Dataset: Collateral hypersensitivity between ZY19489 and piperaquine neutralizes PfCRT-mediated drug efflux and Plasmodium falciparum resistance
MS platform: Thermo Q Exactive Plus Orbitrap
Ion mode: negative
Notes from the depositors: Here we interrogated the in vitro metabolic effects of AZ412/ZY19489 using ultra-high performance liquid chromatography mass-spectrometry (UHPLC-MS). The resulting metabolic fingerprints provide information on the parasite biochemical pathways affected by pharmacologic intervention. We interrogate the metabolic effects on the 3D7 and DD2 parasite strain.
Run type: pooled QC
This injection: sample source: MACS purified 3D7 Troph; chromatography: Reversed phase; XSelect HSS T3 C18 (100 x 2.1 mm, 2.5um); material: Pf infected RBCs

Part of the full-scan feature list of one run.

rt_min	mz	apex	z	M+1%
20.81	442.316	2.5e5	-	-
20.81	439.283	1.6e5	-	-
20.81	361.272	7.5e4	-	-
20.81	410.365	6.3e4	-	-
20.81	360.277	6.0e4	-	-
20.81	337.298	5.9e4	-	-
20.82	443.312	5.0e5	1	21
20.82	379.262	1.9e5	1	24
20.82	382.298	1.3e5	-	-
20.82	376.251	1.1e5	-	-
20.82	384.296	9.2e4	-	-
20.82	372.256	8.2e4	-	-
20.82	279.234	7.8e4	-	-
20.82	381.314	7.2e4	-	-
20.83	466.367	2.3e5	1	32
20.83	309.220	1.8e5	-	-
20.83	338.286	9.6e4	-	-
20.84	373.264	4.4e5	1	20
20.84	398.308	3.2e5	-	-
20.84	353.202	2.6e5	-	-
20.84	433.276	2.1e5	1	23
20.84	466.338	1.1e5	-	-
20.84	387.250	1.1e5	-	-
20.84	675.582	1.0e5	-	-
20.84	487.358	8.2e4	-	-
20.84	428.351	7.2e4	-	-
20.84	496.293	6.7e4	-	-
20.84	388.251	6.4e4	-	-
20.85	421.382	3.0e5	1	27
20.85	451.356	2.5e5	1	34
20.85	430.330	2.3e5	-	-
20.85	379.298	1.6e5	1	28
20.85	469.402	1.4e5	1	33
20.85	542.455	1.2e5	1	38
20.85	773.537	8.7e4	-	-
20.85	464.351	6.6e4	-	-
20.85	503.351	6.1e4	-	-
20.85	389.246	5.9e4	-	-
20.85	471.301	5.8e4	-	-
20.86	596.576	6.5e5	1	36
20.86	439.319	4.9e5	1	27
20.86	403.298	2.9e5	1	27
20.86	459.301	1.8e5	1	25
20.86	293.188	1.8e5	-	-
20.86	473.397	1.6e5	-	-
20.86	447.309	1.4e5	-	-
20.86	439.356	1.3e5	-	-
20.86	658.593	1.2e5	-	-
20.86	415.275	8.4e4	-	-
20.86	401.282	7.8e4	-	-
20.86	498.393	7.6e4	-	-
20.86	486.393	6.6e4	-	-
20.86	372.233	6.4e4	-	-
20.86	566.455	5.9e4	-	-
20.87	413.376	4.4e5	1	25
20.87	376.323	3.7e5	1	28
20.87	485.280	3.4e5	1	36
20.87	380.282	1.6e5	1	24
20.87	554.528	1.4e5	1	46
20.87	484.349	1.4e5	-	-
20.87	400.327	1.3e5	-	-
20.87	470.361	1.2e5	-	-
20.87	510.418	1.0e5	-	-
20.87	479.351	8.5e4	-	-
20.87	263.166	7.4e4	-	-
20.87	446.318	7.0e4	-	-
20.87	290.225	6.6e4	-	-
20.87	374.235	6.5e4	-	-
20.88	440.259	2.3e5	1	27
20.88	356.238	6.5e4	-	-
20.89	258.208	4.5e5	1	17
20.89	413.340	3.8e5	1	26
20.89	389.296	1.4e5	-	-
20.89	364.234	8.7e4	-	-
20.89	419.272	7.1e4	-	-
20.89	521.361	6.6e4	-	-
20.90	407.270	6.5e5	-	-
20.90	475.263	5.4e5	1	27
20.90	476.321	4.6e5	-	-
20.90	455.351	3.7e5	1	26
20.90	432.314	2.7e5	-	-
20.90	409.267	1.9e5	-	-
20.90	467.281	1.9e5	-	-
20.90	319.229	1.4e5	-	-
20.90	251.250	9.8e4	-	-
20.90	428.259	8.4e4	-	-
20.90	363.244	6.9e4	-	-
20.90	373.308	6.7e4	-	-
20.90	269.261	6.6e4	-	-
20.90	505.310	6.5e4	-	-
20.91	431.342	4.1e5	1	27
20.91	418.371	1.5e5	1	30
20.91	452.304	8.6e4	-	-
20.91	527.444	7.8e4	-	-
20.91	335.212	7.6e4	-	-
20.91	375.280	6.4e4	-	-
20.91	372.291	6.3e4	-	-
20.92	359.257	6.4e5	1	16
20.92	392.246	2.9e5	1	23
20.92	283.229	1.7e5	-	-
20.92	360.220	1.5e5	-	-
20.92	457.286	1.4e5	-	-
20.92	528.476	1.1e5	-	-
20.92	391.334	6.9e4	-	-
20.92	531.346	5.9e4	-	-
20.92	863.569	5.9e4	-	-
20.93	512.445	3.5e5	-	-
20.93	481.330	3.2e5	1	25
20.93	468.354	1.7e5	-	-
20.93	397.228	1.5e5	-	-
20.93	421.228	1.2e5	-	-
20.93	312.256	8.6e4	-	-
20.93	279.197	8.1e4	-	-
20.93	610.591	7.7e4	-	-
20.93	519.346	6.5e4	-	-
20.94	471.382	5.0e5	1	28
20.94	407.329	4.3e5	1	25
20.94	269.213	4.0e5	1	18
20.94	447.337	2.9e5	1	27
20.94	445.309	2.2e5	1	26
20.94	454.356	1.9e5	-	-
20.94	444.346	1.5e5	-	-
20.94	467.387	1.5e5	1	32
20.94	255.197	1.3e5	-	-
20.94	456.346	1.2e5	-	-
20.94	510.429	1.2e5	-	-
20.94	339.303	9.9e4	-	-
20.94	561.448	9.3e4	-	-
20.94	537.427	9.2e4	-	-
20.94	360.256	8.1e4	-	-
20.94	344.301	7.5e4	-	-
20.94	509.434	6.9e4	-	-
20.94	306.245	6.4e4	-	-
20.94	473.304	6.1e4	-	-
20.95	404.270	3.8e5	-	-
20.95	464.303	3.3e5	1	27
20.95	469.330	2.7e5	1	27
20.95	414.299	2.2e5	-	-
20.95	474.264	1.6e5	-	-
20.95	406.267	1.0e5	-	-
20.95	413.276	6.5e4	-	-
20.95	465.407	6.3e4	-	-
20.96	367.298	6.9e5	1	20
20.96	390.249	6.7e5	-	-
20.96	517.441	5.0e5	1	29
20.96	389.253	3.7e5	1	14
20.96	788.548	2.4e5	1	46
20.96	443.306	2.0e5	-	-
20.96	551.411	1.2e5	-	-
20.96	380.213	8.6e4	-	-
20.97	346.242	3.1e5	1	15
20.97	409.345	1.4e5	-	-
20.97	516.445	1.2e5	-	-
20.97	366.228	1.0e5	-	-
20.97	276.198	9.7e4	-	-
20.98	414.316	4.6e5	-	-
20.98	424.345	2.2e5	1	26
20.98	416.313	1.7e5	-	-
20.98	433.358	1.5e5	-	-
20.98	457.358	1.3e5	1	41
20.99	457.403	6.3e5	1	25
20.99	353.319	5.2e5	1	22
20.99	342.266	2.7e5	1	22
20.99	482.362	2.5e5	1	25
20.99	263.214	1.6e5	-	-
20.99	458.317	1.4e5	-	-
20.99	378.339	9.1e4	-	-
20.99	336.220	8.8e4	-	-
20.99	441.254	8.5e4	-	-
20.99	310.240	7.1e4	-	-
21.00	275.166	3.1e5	-	-
21.00	405.291	1.4e5	-	-
21.00	267.234	1.3e5	-	-
21.00	410.366	9.4e4	-	-
21.00	808.516	7.3e4	-	-
21.01	357.277	4.1e5	1	20
21.01	324.256	1.7e5	-	-
21.01	305.213	1.5e5	-	-
21.01	403.335	1.4e5	-	-
21.01	364.287	1.2e5	-	-
21.01	377.282	1.1e5	-	-
21.01	330.209	6.7e4	-	-
21.01	496.414	6.7e4	-	-
21.01	347.235	6.1e4	-	-
21.02	250.146	3.7e5	1	14
21.02	492.407	1.9e5	1	29
21.02	362.272	1.4e5	-	-
21.02	314.271	8.4e4	-	-
21.02	444.310	7.5e4	-	-
21.03	389.259	3.1e5	-	-
21.03	389.292	1.1e5	-	-
21.03	391.257	9.4e4	-	-
21.03	417.291	8.2e4	-	-
21.04	410.256	8.4e4	-	-
21.04	272.167	8.3e4	-	-
21.04	492.382	8.3e4	-	-
21.04	550.461	7.6e4	-	-
21.04	278.177	6.4e4	-	-
21.04	276.162	6.0e4	-	-
21.05	336.256	3.1e5	1	20
